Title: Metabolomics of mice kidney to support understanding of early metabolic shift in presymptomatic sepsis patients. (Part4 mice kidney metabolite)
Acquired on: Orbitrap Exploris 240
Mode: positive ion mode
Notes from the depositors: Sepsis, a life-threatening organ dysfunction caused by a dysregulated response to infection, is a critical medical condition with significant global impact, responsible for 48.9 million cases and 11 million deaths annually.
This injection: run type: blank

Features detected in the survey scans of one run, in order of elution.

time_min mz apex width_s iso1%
5.42 69.070 2.6e4 51 -
5.42 201.123 2.3e4 94 -
5.43 88.076 3.0e5 50 5
5.43 236.072 3.6e4 35 -
5.43 460.780 2.7e4 54 -
5.44 138.128 4.4e4 18 -
5.44 115.075 4.3e4 26 -
5.44 296.899 2.3e4 35 -
5.46 85.065 3.4e4 25 -
5.47 97.076 3.1e5 51 -
5.47 154.123 4.4e4 23 -
5.47 282.170 3.7e4 5 -
5.48 252.109 3.6e5 5 11
5.48 239.149 2.4e5 3 -
5.48 256.175 1.8e5 3 -
5.49 118.979 5.9e4 43 -
5.51 628.233 4.2e5 3 52
5.51 446.182 2.1e5 3 -
5.51 627.734 1.9e5 2 -
5.51 119.959 1.9e5 130 -
5.51 585.301 1.8e5 3 -
5.51 674.238 1.6e5 3 48
5.51 714.295 1.5e5 3 -
5.51 110.098 1.4e5 3 -
5.51 437.162 1.1e5 3 -
5.51 98.098 8.3e4 3 -
5.51 183.058 7.8e4 3 -
5.51 278.057 7.3e4 4 -
5.51 175.036 6.1e4 337 -
5.51 271.227 5.4e4 5 -
5.52 558.342 5.1e5 3 -
5.52 138.093 4.9e5 3 -
5.52 175.134 4.6e5 3 -
5.52 687.334 4.2e5 3 78
5.52 679.851 4.1e5 3 58
5.52 109.092 3.7e5 3 -
5.52 793.374 3.6e5 3 83
5.52 811.850 3.6e5 3 121
5.52 698.324 3.4e5 3 101
5.52 973.484 3.4e5 3 89
